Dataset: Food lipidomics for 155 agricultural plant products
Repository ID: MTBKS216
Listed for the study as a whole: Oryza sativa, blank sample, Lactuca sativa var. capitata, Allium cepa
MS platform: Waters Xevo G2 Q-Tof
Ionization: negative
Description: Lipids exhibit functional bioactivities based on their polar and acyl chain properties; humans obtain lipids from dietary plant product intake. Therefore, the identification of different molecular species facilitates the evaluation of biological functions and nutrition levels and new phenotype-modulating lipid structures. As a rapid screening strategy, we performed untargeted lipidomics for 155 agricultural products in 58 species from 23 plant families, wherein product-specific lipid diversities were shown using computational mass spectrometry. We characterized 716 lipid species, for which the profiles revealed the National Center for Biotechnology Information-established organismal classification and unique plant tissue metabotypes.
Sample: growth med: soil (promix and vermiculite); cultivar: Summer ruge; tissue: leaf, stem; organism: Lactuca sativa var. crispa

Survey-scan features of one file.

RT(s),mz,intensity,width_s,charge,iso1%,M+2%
556,697.474,4.9e2,3,-,-,-
556,791.419,2.8e2,2,-,-,-
556,870.622,2.0e2,5,-,-,-
557,670.458,3.5e2,5,-,-,-
557,134.038,2.2e2,1,-,-,-
557,106.043,1.9e2,4,-,-,-
557,322.715,3.1e2,4,-,-,-
557,824.532,2.3e2,3,-,-,-
557,109.043,6.7e2,2,-,-,-
557,976.813,4.8e2,4,-,-,-
557,142.879,1.7e2,2,-,-,-
557,793.432,1.8e2,3,-,-,-
558,697.459,3.8e2,2,-,-,-
558,674.474,1.8e2,1,-,-,-
558,162.839,1.6e2,1,-,-,-
558,753.428,2.0e2,4,-,-,-
558,182.838,2.9e2,2,-,-,-
558,756.432,2.5e2,1,-,-,-
559,673.470,5.5e2,2,-,-,-
559,670.444,3.0e2,1,-,-,-
559,142.883,2.4e2,4,-,-,-
559,739.459,2.0e2,1,-,-,-
559,139.008,2.4e2,3,-,-,-
559,106.040,2.0e2,3,-,-,-
559,485.286,3.1e2,2,-,-,-
560,696.465,6.8e2,10,-,-,-
560,226.901,2.4e2,3,-,-,-
560,123.057,2.2e2,2,-,-,-
560,758.449,1.6e2,2,-,-,-
560,791.417,2.7e2,2,-,-,-
560,324.716,1.7e2,2,-,-,-
561,231.931,2.4e2,2,-,-,-
561,197.810,3.1e2,2,-,-,-
561,753.418,1.6e2,2,-,-,-
561,124.051,2.3e2,3,-,-,-
561,976.813,1.9e2,1,-,-,-
562,756.426,3.8e2,2,-,-,-
562,698.485,3.2e2,2,-,-,-
562,669.446,6.1e2,6,-,-,-
562,138.024,1.6e2,2,-,-,-
562,694.455,4.4e2,4,-,-,-
562,197.807,3.2e2,2,-,-,-
562,120.056,1.5e2,3,-,-,-
563,758.453,3.6e2,1,-,-,-
564,322.713,2.9e2,3,-,-,-
564,199.804,2.0e2,2,-,-,-
564,696.476,5.8e2,1,-,-,-
564,320.723,3.4e2,2,-,-,-
564,739.445,3.0e2,2,-,-,-
564,139.008,2.0e2,3,-,-,-
565,691.440,3.3e2,3,-,-,-
565,195.809,2.6e2,4,-,-,-
565,791.419,2.2e2,2,-,-,-
565,763.461,2.0e2,1,-,-,-
565,672.465,6.9e2,3,-,-,-
565,106.039,1.9e2,2,-,-,-
565,219.846,1.5e2,4,-,-,-
566,937.536,1.9e2,2,-,-,-
566,110.040,1.7e2,1,-,-,-
567,697.481,4.8e2,1,-,-,-
567,673.477,4.2e2,4,-,-,-
567,322.709,3.4e2,3,-,-,-
567,124.051,3.2e2,2,-,-,-
567,144.881,3.9e2,1,-,-,-
567,938.562,2.2e2,2,-,-,-
567,729.415,1.6e2,1,-,-,-
567,142.881,2.6e2,4,-,-,-
567,127.053,3.5e2,2,-,-,-
567,952.525,2.1e2,1,-,-,-
568,758.460,3.2e2,2,-,-,-
568,939.533,2.0e2,3,-,-,-
568,137.008,1.6e2,2,-,-,-
568,974.811,2.0e2,3,-,-,-
568,699.489,1.5e2,1,-,-,-
568,109.042,6.2e2,3,-,-,-
568,937.524,3.0e2,2,-,-,-
569,670.459,2.9e2,5,-,-,-
569,320.715,2.2e2,3,-,-,-
569,485.286,1.5e2,1,-,-,-
569,110.039,2.0e2,1,-,-,-
569,139.006,1.7e2,2,-,-,-
569,975.815,1.6e2,2,-,-,-
570,139.049,1.9e2,1,-,-,-
570,144.877,6.1e2,1,-,-,-
570,134.032,1.9e2,3,-,-,-
570,811.390,1.6e2,1,-,-,-
570,137.035,1.6e2,3,-,-,-
570,146.969,1.5e2,2,-,-,-
571,697.488,4.0e2,2,-,-,-
571,754.428,1.8e2,2,-,-,-
571,758.454,2.6e2,2,-,-,-
571,113.001,1.9e2,2,-,-,-
571,951.529,1.8e2,1,-,-,-
572,732.453,1.7e2,2,-,-,-
572,691.433,3.3e2,1,-,-,-
572,694.458,3.6e2,2,-,-,-
572,144.881,3.4e2,1,-,-,-
572,793.426,1.8e2,2,-,-,-
573,937.518,3.0e2,2,-,-,-
573,142.881,2.3e2,3,-,-,-
573,123.054,2.0e2,3,-,-,-
573,697.469,3.0e2,2,-,-,-
573,107.024,2.0e2,2,-,-,-
573,692.442,1.9e2,1,-,-,-
574,142.886,2.4e2,2,-,-,-
574,485.272,2.4e2,2,-,-,-
574,146.966,2.3e2,2,-,-,-
574,696.469,6.1e2,9,-,-,-
574,197.808,3.7e2,2,-,-,-
574,124.052,2.3e2,1,-,-,-
574,231.936,1.8e2,2,-,-,-
575,485.284,2.0e2,1,-,-,-
575,320.721,1.7e2,2,-,-,-
575,672.469,7.0e2,6,-,-,-
575,756.463,3.4e2,1,-,-,-
575,669.461,4.2e2,3,-,-,-
575,322.717,3.2e2,2,-,-,-
576,692.422,3.1e2,2,-,-,-
576,793.446,1.8e2,2,-,-,-
576,673.478,2.4e2,1,-,-,-
576,670.447,2.2e2,4,-,-,-
576,181.937,1.9e2,2,-,-,-
576,759.476,1.8e2,3,-,-,-
576,182.831,2.6e2,2,-,-,-
576,694.451,5.9e2,6,-,-,-
576,697.480,4.4e2,6,-,-,-
576,734.465,2.6e2,2,-,-,-
577,938.540,3.7e2,1,-,-,-
577,219.841,3.6e2,2,-,-,-
577,758.460,2.2e2,2,-,-,-
577,136.047,2.1e2,3,-,-,-
578,937.523,2.7e2,3,-,-,-
578,791.428,2.4e2,3,-,-,-
578,320.715,2.4e2,2,-,-,-
578,139.007,3.0e2,3,-,-,-
578,672.473,5.6e2,3,1,61,-
578,324.711,2.3e2,2,-,-,-
579,951.500,2.4e2,4,-,-,-
579,106.041,2.2e2,1,-,-,-
579,692.442,2.4e2,2,-,-,-
579,951.520,1.8e2,2,-,-,-
579,144.879,3.6e2,3,-,-,-
579,802.546,1.9e2,1,-,-,-
579,1004.840,4.0e2,2,-,-,-
579,758.452,2.3e2,2,-,-,-
579,763.475,1.6e2,2,-,-,-
580,697.469,5.2e2,4,1,39,-
580,756.449,2.2e2,1,-,-,-
580,793.436,2.0e2,2,-,-,-
580,187.942,1.7e2,1,-,-,-
580,142.882,2.2e2,2,-,-,-
580,150.065,1.6e2,2,-,-,-
580,485.278,2.5e2,3,-,-,-
580,320.718,2.4e2,4,-,-,-
580,791.415,2.3e2,2,-,-,-
580,106.045,2.2e2,1,-,-,-
580,761.450,1.7e2,2,-,-,-
581,138.018,2.1e2,2,-,-,-
581,136.054,1.5e2,3,-,-,-
581,734.456,2.1e2,2,-,-,-
581,195.814,2.2e2,2,-,-,-
582,124.049,1.9e2,3,-,-,-
582,146.967,2.2e2,4,-,-,-
582,781.435,1.9e2,2,-,-,-
582,813.372,1.6e2,2,-,-,-
583,197.808,3.6e2,2,-,-,-
583,1004.839,3.4e2,5,-,-,-
583,322.709,1.9e2,1,-,-,-
583,793.411,1.5e2,2,-,-,-
584,758.461,2.4e2,3,-,-,-
584,732.443,1.7e2,1,-,-,-
584,139.009,1.6e2,3,-,-,-
585,756.448,2.1e2,2,-,-,-
585,195.812,4.3e2,2,-,-,-
585,142.882,2.3e2,2,-,-,-
585,320.715,2.3e2,1,-,-,-
585,780.443,1.8e2,2,-,-,-
585,201.954,1.7e2,2,-,-,-
585,181.939,1.5e2,2,-,-,-
586,691.434,3.6e2,7,-,-,-
586,952.519,2.2e2,2,-,-,-
586,670.455,3.5e2,4,-,-,-
586,124.053,1.7e2,1,-,-,-
586,697.480,4.2e2,3,-,-,-
586,937.535,2.5e2,2,-,-,-
586,148.055,1.8e2,2,-,-,-
587,137.011,2.6e2,2,-,-,-
587,127.051,1.9e2,1,-,-,-
587,123.057,2.6e2,4,-,-,-
587,146.967,2.1e2,2,-,-,-
587,754.423,1.8e2,1,-,-,-
587,694.454,5.2e2,5,-,-,-
587,755.441,2.0e2,3,-,-,-
587,187.943,1.8e2,2,-,-,-
588,755.425,2.0e2,2,-,-,-
588,793.430,2.4e2,1,-,-,-
588,759.457,1.6e2,4,-,-,-
588,197.811,3.0e2,6,-,-,-
589,691.446,1.9e2,1,-,-,-
589,322.717,2.8e2,3,-,-,-
